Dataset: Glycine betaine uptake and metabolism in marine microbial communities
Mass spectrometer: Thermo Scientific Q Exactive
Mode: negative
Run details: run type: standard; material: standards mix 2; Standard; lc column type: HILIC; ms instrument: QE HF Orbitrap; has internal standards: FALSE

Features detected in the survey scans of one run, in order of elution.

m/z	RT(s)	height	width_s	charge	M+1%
133.8860	562	6.6e5	16	-	-
72.9419	562	2.6e5	9	-	-
91.0290	563	5.5e5	4	-	-
130.0401	563	4.0e5	7	-	-
118.0400	563	3.8e5	5	-	-
134.0350	563	2.8e5	8	-	-
105.0447	563	2.6e5	4	-	-
186.0780	563	2.4e5	9	-	-
144.0558	563	2.0e5	7	-	-
60.9668	563	2.0e5	8	-	-
159.9047	563	1.9e5	37	-	-
139.0255	563	1.7e5	15	-	-
146.0715	563	1.2e5	6	-	-
172.0066	563	7.7e4	4	-	-
61.0169	564	3.8e5	8	-	-
156.9111	564	1.1e5	35	-	-
195.8106	564	8.3e4	16	-	-
141.0549	564	6.7e4	8	-	-
319.0652	565	3.6e5	13	-	-
378.0046	565	1.8e5	11	-	-
184.0068	565	1.7e5	62	-	-
228.0098	565	1.1e5	15	-	-
160.8412	565	8.7e4	9	-	-
208.9343	565	7.5e4	13	-	-
212.8616	565	7.3e4	22	-	-
182.8560	565	6.8e4	14	-	-
61.0270	566	1.6e5	12	-	-
601.1528	566	9.7e4	6	-	-
128.0343	566	7.2e4	25	-	-
190.8446	566	5.9e4	10	-	-
286.8803	567	2.3e5	32	-	-
376.0076	567	2.2e5	11	-	-
188.8474	567	1.0e5	23	-	-
214.8589	567	9.3e4	24	-	-
60.9735	567	7.2e4	10	-	-
283.0810	567	6.8e4	6	-	-
63.9995	567	6.5e4	10	-	-
92.0243	567	6.3e5	4	-	-
65.0133	567	5.7e5	5	-	-
131.0354	567	4.5e5	6	-	-
163.0618	567	3.9e5	11	-	-
289.0933	567	3.8e5	10	-	-
136.0507	567	3.6e5	6	-	-
66.0086	567	3.3e5	8	-	-
122.0349	567	3.3e5	4	-	-
159.0668	567	3.0e5	10	-	-
133.0510	567	2.9e5	8	-	-
82.0399	567	2.9e5	6	-	-
107.0240	567	2.8e5	11	-	-
68.0130	567	2.4e5	8	-	-
108.0192	567	2.4e5	6	-	-
65.9973	567	2.4e5	13	-	-
175.0619	567	1.9e5	11	-	-
95.0240	567	1.8e5	14	-	-
124.0506	567	1.8e5	20	-	-
187.0619	567	1.7e5	9	-	-
172.0276	567	1.7e5	11	-	-
198.0782	567	1.6e5	19	-	-
99.0189	567	1.4e5	6	-	-
98.9729	567	1.4e5	22	-	-
111.0189	567	1.4e5	21	-	-
150.0413	567	1.2e5	15	-	-
188.0925	567	1.1e5	16	-	-
74.0235	567	1.0e5	20	-	-
240.0048	567	8.4e4	7	-	-
226.8685	568	1.4e5	21	-	-
202.8280	568	1.1e5	24	-	-
214.0815	568	6.8e4	7	-	-
118.0216	568	5.6e4	14	-	-
97.0648	568	5.4e4	14	-	-
228.0698	568	4.9e4	14	-	-
61.0359	569	1.1e5	8	-	-
244.9855	569	8.2e4	18	-	-
230.8627	569	7.2e4	14	-	-
412.1477	569	7.2e4	6	-	-
257.9396	569	6.9e4	9	-	-
137.0001	569	6.8e4	16	-	-
213.0731	569	6.7e4	8	-	-
168.8539	569	5.1e4	6	-	-
291.0496	570	1.1e5	7	-	-
217.1079	570	6.9e4	7	-	-
193.9787	570	6.5e4	13	-	-
171.0660	571	3.8e5	15	-	-
114.0186	571	1.3e5	33	-	-
127.0754	571	1.1e5	13	-	-
248.0532	571	1.0e5	35	-	-
260.7873	571	9.4e4	17	-	-
134.8963	571	4.2e4	8	-	-
116.0468	572	1.1e5	9	-	-
268.9141	572	6.0e4	11	-	-
112.9845	573	3.8e5	44	-	-
246.0573	573	2.1e5	28	-	-
112.9982	574	3.1e5	44	-	-
195.9759	574	1.2e5	10	-	-
172.0068	574	7.4e4	14	-	-
269.0804	574	6.4e4	7	-	-
179.0344	574	6.1e4	5	-	-
135.0442	574	5.7e4	5	-	-
182.8612	575	4.5e4	5	-	-
87.9715	576	8.5e4	6	-	-
70.9449	577	7.0e5	19	-	-
288.8774	577	1.9e5	34	-	-
74.9390	577	1.7e5	15	-	-
140.9750	577	1.5e5	8	-	-
113.9228	577	1.2e5	31	-	-
142.9721	577	1.0e5	10	-	-
89.9686	577	7.2e4	12	-	-
72.9419	578	6.6e5	17	-	-
228.8656	578	1.3e5	30	-	-
344.9796	578	7.6e4	10	-	-
144.9909	578	6.3e4	11	-	-
164.0346	578	4.5e4	7	-	-
126.9026	579	3.5e5	33	-	-
130.0401	579	3.1e5	7	-	-
175.0619	579	1.2e5	8	-	-
144.0558	579	9.2e4	11	-	-
173.0462	579	8.5e4	9	-	-
116.0245	579	6.7e4	6	-	-
190.0727	579	5.9e4	6	-	-
150.8596	579	5.8e4	9	-	-
161.0456	579	5.8e4	7	-	-
197.9727	579	5.8e4	7	-	-
148.8629	579	4.3e5	20	-	-
61.0038	579	4.0e5	6	-	-
150.8877	579	2.8e5	27	-	-
208.9023	579	2.2e5	25	-	-
132.9213	579	1.5e5	26	-	-
119.0340	579	1.4e5	11	-	-
148.8905	580	2.8e5	30	-	-
108.9364	580	2.4e5	36	-	-
130.9243	580	2.4e5	28	-	-
210.8992	580	1.6e5	31	-	-
204.8251	580	1.4e5	27	-	-
135.9203	580	9.7e4	6	-	-
114.9193	581	2.4e5	32	-	-
170.9131	581	1.6e5	7	-	-
136.8799	581	1.6e5	11	-	-
97.9720	581	1.5e5	33	-	-
93.0082	581	8.8e4	10	-	-
188.8474	581	8.5e4	7	-	-
206.8222	581	7.5e4	20	-	-
244.0828	582	3.2e5	11	-	-
168.9159	582	1.8e5	12	-	-
208.8429	582	1.6e5	4	-	-
99.9690	582	1.1e5	12	-	-
110.0349	582	1.1e5	7	-	-
114.9007	582	1.1e5	7	-	-
99.0189	582	1.0e5	6	-	-
212.8617	582	9.7e4	4	-	-
214.8590	582	9.2e4	6	-	-
157.9075	583	6.7e5	44	-	-
224.8119	583	4.8e5	4	-	-
226.8089	583	3.9e5	5	-	-
228.8062	583	2.7e5	3	-	-
222.8147	583	2.5e5	4	-	-
188.8793	583	2.4e5	7	-	-
186.8822	583	1.8e5	6	-	-
206.8456	583	1.6e5	6	-	-
190.8765	583	1.0e5	7	-	-
110.9334	583	8.9e4	31	-	-
164.8387	583	8.2e4	8	-	-
168.8839	583	7.3e4	5	-	-
100.0029	583	6.9e4	13	-	-
92.9588	584	5.9e5	44	-	-
94.9559	584	2.5e5	33	-	-
150.9496	584	1.6e5	7	-	-
152.8712	584	1.1e5	13	-	-
174.8278	584	9.5e4	9	-	-
170.8326	585	4.4e5	7	-	-
60.8693	585	3.8e5	5	-	-
88.0028	585	2.1e5	41	-	-
289.0700	585	1.1e5	20	-	-
195.8106	585	1.1e5	6	-	-
214.0798	585	1.0e5	8	-	-
169.8333	586	6.3e5	6	-	-
167.8360	586	4.6e5	5	-	-
171.8309	586	3.5e5	5	-	-
168.8356	586	3.0e5	7	-	-
172.8296	586	2.8e5	7	-	-
138.0189	586	1.1e5	21	-	-
171.1020	586	1.0e5	7	-	-
210.0591	586	8.2e4	7	-	-
129.0547	587	2.0e5	28	-	-
257.9392	587	8.4e4	12	-	-
187.0971	588	4.0e5	12	-	-
166.0536	589	3.8e5	67	-	-
60.8696	590	5.2e5	9	-	-
137.9396	590	9.4e4	41	-	-
109.0397	591	7.6e5	10	-	-
145.0511	591	5.6e5	9	-	-
91.0291	591	4.9e5	11	-	-
171.0668	591	3.7e5	7	-	-
114.9351	591	3.3e5	9	-	-
163.0617	591	3.1e5	11	-	-
148.0508	591	2.9e5	10	-	-
65.0134	591	2.8e5	8	-	-
122.0349	591	2.7e5	7	-	-
186.0781	591	2.5e5	5	-	-
186.1131	591	2.5e5	12	-	-
136.0507	591	2.4e5	7	-	-
68.0130	591	2.4e5	14	-	-
134.0351	591	2.4e5	10	-	-
120.0557	591	2.4e5	15	-	-
107.0240	591	1.8e5	14	-	-
162.0665	591	1.7e5	9	-	-
95.0240	591	1.7e5	12	-	-
138.0664	591	1.5e5	6	-	-
180.9575	591	1.5e5	10	-	-
111.0553	591	1.5e5	7	-	-
147.0668	591	1.4e5	15	-	-
144.0559	591	1.2e5	9	-	-
238.9487	591	1.2e5	9	-	-
99.0189	591	9.9e4	7	-	-
100.9845	592	5.5e5	4	-	-
60.9673	592	3.7e5	17	-	-
230.1034	592	3.3e5	12	-	-
256.2365	592	2.9e5	35	-	-
80.0106	592	2.3e5	25	-	-
61.0167	593	5.9e5	4	-	-
142.0865	593	1.8e5	10	-	-
284.2680	593	1.6e5	31	-	-
152.0015	593	1.5e5	15	-	-
117.9277	593	1.3e5	24	-	-
155.9996	593	1.0e5	8	-	-
256.9469	593	9.6e4	10	-	-
191.9751	593	8.7e4	7	-	-
110.0349	594	1.0e5	8	-	-
192.9720	594	8.4e4	9	-	-
111.0189	594	8.1e4	6	-	-
102.0550	595	6.5e4	6	-	-
123.9010	597	5.2e5	88	-	-
60.9665	597	4.5e5	9	-	-
61.0273	597	2.7e5	12	-	-
60.9790	597	2.2e5	35	-	-
346.8722	597	2.1e5	30	-	-
116.9334	597	1.8e5	71	-	-
61.0170	598	5.9e5	8	-	-
80.9640	599	7.8e5	25	-	-
348.8700	599	2.1e5	28	-	-
215.0740	599	1.6e5	83	-	-
221.0391	599	1.4e5	10	-	-
96.0080	599	1.4e5	56	-	-
183.0441	599	1.0e5	7	-	-
100.0393	600	1.6e5	24	-	-
214.0805	600	1.2e5	53	-	-
145.0511	601	7.5e5	4	-	-
130.0401	601	3.6e5	4	-	-
157.0512	601	3.4e5	4	-	-
159.0666	601	2.8e5	6	-	-
148.0507	601	2.8e5	5	-	-
93.0334	601	2.6e5	53	-	-
133.0510	601	2.3e5	30	-	-
186.0780	601	2.2e5	5	-	-
175.0619	601	1.6e5	13	-	-
124.0506	601	1.4e5	6	-	-
257.0482	601	1.3e5	10	-	-
177.0775	601	1.3e5	7	-	-
114.0186	601	1.3e5	13	-	-
227.2016	601	1.2e5	8	-	-
142.0631	601	9.7e4	10	-	-
71.0127	602	7.1e5	16	-	-
181.0463	602	5.9e5	13	-	-
91.0290	602	5.0e5	5	-	-
131.0353	602	3.7e5	9	-	-
120.0557	602	2.5e5	5	-	-
105.0447	602	2.4e5	8	-	-
134.0350	602	2.3e5	6	-	-
287.0777	602	1.6e5	11	-	-
144.0558	602	1.5e5	10	-	-
111.0189	602	1.3e5	5	-	-
165.0399	602	1.0e5	4	-	-
146.0715	603	9.8e4	5	-	-
61.0269	604	2.9e5	25	-	-
181.0589	604	1.1e5	8	-	-
125.8990	605	2.4e5	30	-	-
279.0303	605	9.5e4	8	-	-
129.0183	606	4.7e5	13	-	-
143.0704	606	1.6e5	33	-	-
129.0911	606	1.6e5	56	-	-
63.9995	607	1.8e5	17	-	-
182.0314	607	1.5e5	10	-	-
61.0100	607	1.5e5	11	-	-
137.9396	609	8.9e4	17	-	-
82.0287	610	3.8e5	5	-	-
68.0130	610	3.3e5	5	-	-
60.9566	610	3.2e5	42	-	-
123.0553	610	3.0e5	5	-	-
82.0399	610	2.8e5	9	-	-
81.0446	610	2.6e5	11	-	-
150.0664	610	2.2e5	16	-	-
111.0553	610	2.1e5	21	-	-
341.1093	610	1.7e5	13	-	-
147.0667	610	1.5e5	11	-	-
99.0189	610	1.2e5	5	-	-
293.1761	610	1.1e5	9	-	-
145.0511	611	5.3e5	7	-	-
157.0863	611	1.2e5	25	-	-
171.1021	611	7.9e4	10	-	-
60.9670	612	4.1e5	8	-	-
92.0243	612	3.9e5	9	-	-
136.0507	612	3.7e5	10	-	-
275.0626	612	1.8e5	14	-	-
95.0240	612	1.6e5	24	-	-
291.0671	613	1.6e5	12	-	-
171.1384	614	1.9e5	38	-	-
289.0700	615	3.8e5	13	-	-
210.0592	615	1.7e5	43	-	-
129.0034	615	1.4e5	14	-	-
275.0753	616	1.2e5	9	-	-
199.1700	617	1.7e5	50	-	-
237.1245	617	1.4e5	49	-	-
61.0270	618	3.2e5	33	-	-
459.1392	618	1.9e5	10	-	-
184.0068	618	1.3e5	15	-	-
262.0936	619	6.5e5	18	1	16
316.0889	619	1.3e5	12	-	-
304.1042	620	2.9e5	12	-	-
61.0051	620	2.5e5	19	-	-
322.1147	620	1.7e5	15	-	-
284.2681	620	1.4e5	37	-	-
486.1585	620	1.2e5	8	-	-
155.9996	620	9.8e4	19	-	-
83.0239	621	7.1e5	8	-	-
148.0507	621	3.2e5	8	-	-
68.0130	621	2.9e5	9	-	-
110.0349	621	2.1e5	7	-	-
202.0722	621	2.1e5	25	-	-
107.0239	621	9.9e4	6	-	-
60.8696	622	5.5e5	8	-	-
129.0547	622	1.5e5	63	-	-
100.0030	622	9.9e4	10	-	-
127.8962	622	9.6e4	15	-	-
61.0022	623	6.3e5	5	-	-
143.0705	623	9.3e4	5	-	-
423.1625	623	1.3e5	16	-	-
293.1761	623	9.4e4	5	-	-
105.9348	624	1.3e5	16	-	-
174.9406	624	7.8e4	6	-	-
216.1238	625	3.2e5	11	-	-
181.0712	625	2.7e5	15	-	-
132.9834	627	5.8e5	50	-	-
348.8699	627	1.5e5	47	-	-
287.0778	627	9.6e4	5	-	-
60.9736	629	1.6e5	13	-	-
91.0290	630	7.6e5	6	-	-
131.0353	630	6.4e5	6	-	-
118.0400	630	5.5e5	6	-	-
121.0509	630	5.3e5	7	-	-
130.0401	630	5.2e5	5	-	-
157.0507	630	4.7e5	4	-	-
163.0616	630	4.3e5	4	-	-
186.0780	630	4.3e5	5	-	-
105.0447	630	4.2e5	8	-	-
120.0557	630	3.9e5	9	-	-
171.0668	630	3.8e5	6	-	-
148.0507	630	3.7e5	7	-	-
134.0350	630	3.6e5	7	-	-
159.0665	630	3.5e5	6	-	-
175.0616	630	3.4e5	5	-	-
147.0668	630	3.0e5	7	-	-
122.0350	630	3.0e5	8	-	-
173.0815	630	2.7e5	13	-	-
65.0134	630	2.5e5	14	-	-
124.0506	630	2.1e5	14	-	-
107.0240	630	1.9e5	11	-	-
97.0396	630	8.8e4	12	-	-
60.8696	631	6.6e5	8	-	-
785.1537	631	3.6e5	16	1	25
143.0705	631	9.0e4	7	-	-
392.0733	632	2.2e5	8	-	-
391.5719	634	7.5e5	14	-	-
60.9669	634	3.2e5	25	-	-
245.0432	635	6.9e5	13	-	-
61.0169	635	6.3e5	9	-	-
60.9666	636	4.7e5	13	-	-
139.9598	636	3.9e5	7	-	-
171.5157	637	2.2e5	6	-	-
73.0283	638	6.0e5	32	-	-
118.0216	638	2.0e5	14	-	-
384.0207	638	1.7e5	11	-	-
225.0379	638	1.4e5	13	-	-
243.0361	640	2.5e5	10	-	-
85.0284	640	7.3e5	14	-	-
171.1020	640	8.5e4	10	-	-
213.0732	641	1.6e5	37	-	-
92.0242	642	3.0e5	5	-	-
118.0400	642	2.8e5	4	-	-
150.0665	642	2.1e5	5	-	-
88.0392	642	2.0e5	18	-	-
406.9028	642	1.3e5	15	-	-
154.9466	642	1.3e5	14	-	-
92.0495	642	9.3e4	8	-	-
114.9352	643	3.4e5	9	-	-
194.9054	643	2.8e5	23	-	-
283.0289	643	1.1e5	7	-	-
76.9688	644	5.6e5	23	-	-
172.9573	644	3.9e5	11	-	-
95.9790	644	3.3e5	16	-	-
96.9763	644	2.8e5	15	-	-
123.0554	644	1.3e5	4	-	-
